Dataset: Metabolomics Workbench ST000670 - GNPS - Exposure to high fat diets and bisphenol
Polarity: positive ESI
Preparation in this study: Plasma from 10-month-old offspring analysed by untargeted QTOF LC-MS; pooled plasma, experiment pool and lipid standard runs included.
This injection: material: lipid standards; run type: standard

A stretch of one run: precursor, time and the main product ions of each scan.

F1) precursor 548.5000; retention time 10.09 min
107.0504|8
149.0592|32
167.0692|24
205.1185|5
219.1781|6
251.0478|16
307.1172|6
363.1717|26
419.2334|20
419.3524|70
451.3726|11
468.3902|13
475.3001|22
475.4147|90
478.3867|15
489.2475|7
492.3253|6
492.3564|4
492.4035|100
531.4139|4
531.4746|11
548.5022|41

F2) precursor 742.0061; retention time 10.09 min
149.0586|1
419.3568|2
475.4135|3
492.4032|1
531.4691|1
548.4980|2
576.8411|1
577.8497|24
659.9296|10
742.0056|100

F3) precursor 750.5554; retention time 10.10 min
88.1127|7
577.8519|35
659.9286|14
742.0081|100
742.5657|5
750.5617|47

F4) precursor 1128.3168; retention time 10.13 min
207.0323|2
221.0842|10
225.0429|2
239.0951|5
281.0510|12
295.1033|9
299.0620|9
341.0181|7
355.0694|32
359.0285|5
369.1223|7
415.0370|6
429.0877|36
489.0553|3
503.1069|22
577.1262|9
651.1454|5
873.1997|2
1095.2581|3
1111.2892|22
1124.6952|6
1128.3108|100

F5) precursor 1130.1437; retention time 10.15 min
221.0842|33
239.0947|14
281.0510|34
282.0515|12
295.1031|23
299.0615|24
341.0177|16
355.0692|93
356.0707|54
357.0680|48
369.1216|16
429.0880|100
430.0904|67
431.0874|66
503.1073|44
504.1080|30
505.1057|35
577.1249|12
579.1237|14
1097.2557|13
1113.2885|88
1126.6868|23

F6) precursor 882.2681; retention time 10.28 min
149.0221|2
279.1593|1
391.2841|4
419.3108|1
436.3319|1
436.3464|3
576.8005|2
577.8089|16
578.8191|17
579.8239|14
580.8287|8
581.8388|3
608.8405|1
608.8728|1
609.8620|11
610.8719|9
611.8745|8
612.8793|4
612.9065|1
613.8823|1
752.8182|1
882.2682|100

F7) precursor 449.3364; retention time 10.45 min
59.0618|62
88.1114|4
102.1281|15
149.0240|27
161.1372|4
167.0310|6
167.0361|9
279.1573|14
362.2115|5
391.2823|76
413.2627|100
436.3421|57
449.3339|18

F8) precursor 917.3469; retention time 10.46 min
611.8785|21
612.8823|100
613.8885|81
614.8959|16
914.4033|4
917.3395|93

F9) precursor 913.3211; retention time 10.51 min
607.8547|2
608.8619|22
609.8679|25
610.8741|21
611.8801|14
612.8858|8
613.8923|4
913.3200|100

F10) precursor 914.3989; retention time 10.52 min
608.8593|16
609.8670|91
610.8741|100
611.8799|76
612.8864|42
613.8923|17

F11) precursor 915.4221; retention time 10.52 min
609.8677|16
610.8729|97
611.8795|100
612.8856|66
613.8920|27
614.8952|3
912.3976|3

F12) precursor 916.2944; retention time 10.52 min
610.8739|17
611.8792|100
612.8856|87
613.8920|40
614.8961|6
